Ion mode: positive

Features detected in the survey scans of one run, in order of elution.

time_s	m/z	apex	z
1052	676.666	2.3e1	-
1052	644.604	2.0e1	-
1052	550.532	3.5e1	-
1052	610.603	2.0e1	-
1052	520.486	1.6e1	-
1052	359.234	1.4e1	-
1052	541.545	1.2e1	-
1053	580.590	4.1e1	-
1053	593.575	2.0e1	-
1053	482.483	1.5e1	-
1053	662.643	2.5e1	-
1053	595.588	1.7e1	-
1053	672.661	1.6e1	-
1053	274.166	9.1e0	-
1054	576.555	3.2e1	-
1054	215.128	2.5e1	-
1054	735.749	6.1e0	-
1054	618.588	3.1e1	-
1054	487.378	2.3e1	-
1054	112.088	2.2e1	-
1054	623.635	1.9e1	-
1054	718.746	1.1e1	-
1055	608.603	4.1e1	-
1055	326.879	2.1e1	-
1055	339.347	1.9e1	-
1055	102.092	1.5e1	-
1055	622.623	3.5e1	-
1055	636.633	2.9e1	-
1055	567.557	1.5e1	-
1055	259.156	1.1e1	-
1055	521.486	8.1e0	-
1056	129.987	2.5e1	-
1056	563.518	1.8e1	-
1056	107.965	7.0e0	-
1056	564.556	3.3e1	-
1056	217.111	2.5e1	-
1057	658.629	1.5e1	-
1057	413.274	2.6e1	-
1057	526.534	2.4e1	-
1057	574.526	2.2e1	-
1057	602.570	1.7e1	-
1057	589.531	8.8e0	-
1058	605.888	2.2e1	-
1058	569.847	1.4e1	-
1058	431.927	1.1e1	-
1058	1042.734	8.1e0	-
1058	719.729	6.1e0	-
1058	552.543	3.4e1	-
1058	770.825	3.4e1	-
1058	802.784	2.7e1	-
1058	1006.738	1.2e1	-
1059	537.912	2.3e1	-
1059	147.988	1.8e1	-
1059	331.217	1.2e1	-
1059	610.623	2.9e1	-
1059	666.812	2.3e1	-
1059	581.575	2.0e1	-
1059	714.692	1.3e1	-
1059	393.300	1.0e1	-
1060	568.576	3.5e1	-
1060	702.867	3.2e1	-
1060	506.466	1.2e1	-
1060	567.463	8.1e0	-
1060	124.092	7.1e0	-
1060	646.610	3.1e1	-
1060	596.607	2.8e1	-
1060	326.870	1.9e1	-
1060	556.565	1.1e1	-
1061	566.882	3.9e1	-
1061	401.934	3.3e1	-
1061	674.641	2.2e1	-
1061	552.554	2.8e1	-
1061	508.485	2.1e1	-
1061	487.369	1.8e1	-
1062	534.497	2.4e1	-
1062	522.496	2.4e1	-
1062	577.551	1.8e1	-
1062	700.664	1.7e1	-
1062	592.575	3.9e1	-
1062	688.671	2.0e1	-
1062	505.458	1.0e1	-
1063	633.604	2.1e1	-
1063	600.548	2.0e1	-
1063	512.506	1.9e1	-
1063	508.477	1.8e1	-
1063	468.438	1.0e1	-
1063	536.514	3.1e1	-
1063	548.520	2.9e1	-
1063	498.906	2.4e1	-
1063	641.576	5.1e0	-
1064	609.457	4.1e1	-
1064	582.600	3.2e1	-
1064	632.592	3.1e1	-
1064	644.613	2.1e1	-
1064	580.573	3.7e1	-
1064	550.529	2.8e1	-
1064	526.519	2.6e1	-
1064	565.533	2.0e1	-
1064	625.642	1.2e1	-
1064	728.702	1.0e1	-
1065	552.543	3.7e1	-
1065	636.654	3.1e1	-
1065	650.645	2.5e1	-
1065	690.688	2.5e1	-
1065	633.577	1.9e1	-
1065	662.665	3.0e1	-
1065	217.107	2.1e1	-
1065	617.577	1.6e1	-
1065	583.596	1.3e1	-
1065	365.889	1.1e1	-
1065	673.890	1.0e1	-
1066	578.566	4.2e1	-
1066	273.163	3.8e1	-
1066	522.487	2.0e1	-
1066	630.587	2.7e1	-
1068	660.637	4.3e1	-
1069	635.632	2.0e1	-
1069	673.624	1.9e1	-
1070	163.989	3.0e1	-
1070	399.818	2.8e1	-
1070	240.889	2.2e1	-
1070	124.960	2.9e1	-
1070	432.819	2.6e1	-
1070	475.726	2.3e1	-
1070	108.964	2.1e1	-
1070	139.468	1.8e1	-
1071	225.891	1.6e1	-
1071	431.744	1.4e1	-
1071	127.967	2.1e1	-
1072	328.900	2.4e1	-
1072	130.007	1.8e1	-
1072	136.463	1.0e1	-
1072	341.810	3.8e1	-
1072	152.983	1.3e1	-
1073	255.913	3.0e1	-
1073	400.769	1.6e1	-
1073	245.889	1.3e1	-
1074	294.859	3.3e1	-
1074	133.927	3.2e1	-
1074	163.989	2.2e1	-
1074	158.006	2.4e1	-
1075	262.863	3.3e1	-
1076	126.964	3.1e1	-
1076	273.892	2.0e1	-
1076	488.751	1.1e1	-
1077	199.985	3.1e1	-
1077	141.003	1.6e1	-
1077	102.507	9.1e0	-
1077	108.961	8.1e0	-
1077	640.643	4.1e0	-
1077	110.520	3.4e1	-
1077	109.023	2.1e1	-
1077	148.471	1.4e1	-
1077	100.012	1.3e1	-
1078	136.460	1.9e1	-
1078	185.922	1.9e1	-
1078	525.704	1.7e1	-
1078	471.773	1.1e1	-
1078	302.891	2.2e1	-
1078	422.797	1.2e1	-
1078	479.728	1.1e1	-
1078	122.968	6.1e0	-
1079	117.935	2.7e1	-
1079	163.988	1.4e1	-
1079	262.857	2.7e1	-
1079	410.785	1.5e1	-
1079	552.676	1.1e1	-
1079	208.419	1.0e1	-
1080	127.456	1.7e1	-
1080	111.520	1.6e1	-
1080	153.956	1.2e1	-
1080	332.806	5.1e0	-
1080	112.957	4.1e1	-
1080	361.797	2.2e1	-
1080	129.957	1.6e1	-
1080	332.894	8.1e0	-
1080	274.851	8.1e0	-
1081	288.895	2.1e1	-
1081	180.996	1.4e1	-
1081	334.790	1.2e1	-
1081	200.427	6.6e0	-
1081	509.714	3.3e1	-
1081	285.897	2.2e1	-
1081	595.643	1.1e1	-
1082	112.963	3.9e1	-
1082	364.786	1.4e1	-
1082	153.002	2.4e1	-
1082	478.714	1.3e1	-
1082	148.970	8.1e0	-
1082	137.964	6.3e0	-
1083	140.961	2.5e1	-
1083	336.853	8.1e0	-
1083	507.707	7.1e0	-
1084	480.716	3.7e1	-
1084	359.806	1.1e1	-
1084	100.014	1.0e1	-
1084	178.989	5.1e0	-
1084	294.860	1.5e1	-
1084	185.920	9.1e0	-
1085	276.896	3.2e1	-
1085	131.971	2.0e1	-
1085	131.931	1.4e1	-
1085	140.998	1.4e1	-
1085	102.013	1.2e1	-
1085	183.988	2.0e1	-
1085	271.895	1.3e1	-
1085	146.970	1.2e1	-
1085	687.563	4.1e0	-
1086	263.869	4.3e1	-
1086	480.725	3.7e1	-
1086	125.972	9.1e0	-
1086	100.511	1.7e1	-
1086	113.915	5.1e0	-
1087	115.967	3.8e1	-
1087	358.815	6.1e0	-
1087	453.774	3.2e1	-
1088	318.793	3.6e1	-
1088	108.962	1.3e1	-
1088	119.959	5.1e0	-
1088	334.779	5.1e0	-
1088	103.960	1.1e1	-
1089	481.725	1.5e1	-
1089	137.961	8.4e0	-
1089	259.885	3.9e1	-
1089	136.462	1.0e1	-
1090	100.507	2.0e1	-
1090	238.377	8.3e0	-
1090	149.953	2.0e1	-
1090	117.972	1.0e1	-
1090	234.941	8.1e0	-
1091	144.984	1.8e1	-
1091	111.524	6.1e0	-
1091	225.894	4.1e0	-
1091	140.993	1.3e1	-
1091	192.935	3.0e0	-
1092	140.957	1.8e1	-
1092	365.792	8.5e0	-
1093	248.871	1.4e1	-
1093	599.632	4.1e0	-
1093	109.025	4.1e0	-
1094	100.509	1.3e1	-
1094	109.957	6.1e0	-
1094	276.898	2.7e1	-
1094	129.955	1.0e1	-
1094	375.790	3.0e0	-
1095	131.975	1.5e1	-
1095	213.897	6.1e0	-
1095	363.785	3.6e1	-
1095	124.953	5.1e0	-
1095	114.079	4.1e0	-
1096	140.997	1.6e1	-
1096	154.983	4.2e1	-
1096	146.958	8.3e0	-
1097	139.015	4.1e0	-
1097	235.880	1.4e1	-
1097	494.801	7.1e0	-
1097	142.553	3.0e0	-
1097	413.806	3.0e0	-
1098	453.785	1.8e1	-
1098	361.797	7.1e0	-
1098	142.630	3.0e0	-
1098	236.946	1.2e1	-
1098	126.968	1.1e1	-
1098	261.879	9.1e0	-
1099	115.968	2.4e1	-
1100	303.893	2.4e1	-
1100	118.943	1.9e1	-
1100	256.883	1.8e1	-
1100	195.918	6.1e0	-
1100	137.966	1.1e1	-
1100	153.954	5.7e0	-
1100	160.976	5.1e0	-
1101	241.881	2.4e1	-
1101	184.987	1.4e1	-
1101	263.863	2.9e1	-
1101	112.962	2.0e1	-
1101	146.942	1.1e1	-
1101	235.873	9.1e0	-
1102	100.935	1.2e1	-
1102	414.772	7.1e0	-
1102	105.968	5.1e0	-
1102	416.734	4.1e0	-
1103	280.869	4.1e0	-
1103	114.778	3.0e0	-
1103	110.020	2.5e1	-
1104	256.891	1.2e1	-
1104	158.001	9.1e0	-
1104	180.991	5.1e0	-
1104	100.005	3.0e0	-
1104	100.931	1.0e1	-
1104	142.700	4.1e0	-
1104	455.791	4.1e0	-
1105	271.896	4.1e0	-
1106	217.870	6.1e0	-
1106	109.967	3.0e0	-
1106	139.962	3.4e1	-
1106	111.972	2.4e1	-
1107	287.893	2.7e1	-
1107	111.015	1.3e1	-
1107	406.799	8.1e0	-
1107	391.299	3.0e0	-
1107	118.945	2.5e1	-
1107	140.955	1.1e1	-
1108	117.936	2.0e1	-
1108	263.867	2.5e1	-
1108	275.884	1.4e1	-
1108	101.966	6.4e0	-
1109	453.786	1.9e1	-
1110	117.933	2.6e1	-
1110	172.001	3.0e0	-
1110	338.843	9.9e0	-
1110	210.928	4.1e0	-
1111	101.964	1.2e1	-
1112	303.892	1.6e1	-
1112	142.965	4.3e1	-
1112	139.965	3.8e1	-
1112	163.939	1.9e1	-
1113	140.992	8.8e0	-
1113	391.778	4.1e0	-
1114	361.798	3.0e0	-
1114	126.973	6.5e0	-
1115	145.937	4.3e1	-
1115	260.888	7.1e0	-
1115	276.890	9.1e0	-
1115	169.986	5.1e0	-
1115	244.875	4.1e0	-
1115	116.953	4.1e0	-
1116	157.998	8.6e0	-
1116	103.953	4.1e0	-
1117	110.973	4.1e0	-
1117	135.947	1.9e1	-
1118	117.936	3.3e1	-
1118	184.989	1.8e1	-
1118	258.887	3.2e1	-
1118	107.952	1.5e1	-
1118	102.018	5.1e0	-
1118	109.968	4.1e0	-
1119	262.864	1.0e1	-
1119	287.891	1.0e1	-
1119	176.963	6.1e0	-
1120	139.966	3.6e1	-
1120	182.981	2.8e1	-
1120	363.795	1.4e1	-
1120	304.905	7.1e0	-
1120	276.898	1.0e1	-
1120	289.903	4.1e0	-
1120	435.753	3.0e0	-
1121	156.971	9.9e0	-
1121	259.898	6.1e0	-
1121	154.967	1.3e1	-
1121	415.755	5.1e0	-
1122	235.872	1.1e1	-
1122	391.265	3.0e0	-
1122	306.876	3.0e0	-
1122	111.025	7.8e0	-
1123	117.937	3.1e1	-
1123	234.952	6.1e0	-
1123	125.955	3.1e0	-
1124	114.071	3.0e0	-
1124	470.789	4.1e0	-
1124	102.010	4.1e0	-
1125	112.962	9.8e0	-
1125	241.888	2.0e1	-
1125	140.965	6.2e0	-
1125	125.972	3.7e0	-
1126	111.970	1.1e1	-
1126	163.105	4.1e0	-
1126	111.030	4.1e0	-
1127	146.940	2.1e1	-
1127	200.968	4.1e0	-
1127	391.277	3.0e0	-
1127	191.938	4.1e0	-
1127	179.066	4.1e0	-
1128	140.996	7.1e0	-
1128	131.933	5.1e0	-
1128	107.953	1.9e1	-
1128	133.948	3.0e0	-
1129	114.966	1.3e1	-
1130	114.969	1.6e1	-
1130	143.959	4.2e1	-
1130	146.936	2.0e1	-
1130	115.960	1.1e1	-
1130	129.949	7.1e0	-
1130	124.973	3.0e0	-
1131	145.929	3.8e1	-
1131	139.965	3.0e1	-
1131	182.970	2.5e1	-
1133	171.146	3.0e0	-
1133	159.969	1.7e1	-
1134	117.939	3.1e1	-
1134	153.955	3.0e0	-
1135	140.993	9.8e0	-
1135	241.881	1.3e1	-
1137	126.982	3.0e0	-
1138	107.952	1.5e1	-
1138	512.821	7.1e0	-
1138	453.779	1.0e1	-
1138	106.996	4.1e0	-
1139	139.968	1.8e1	-
1139	100.928	1.2e1	-
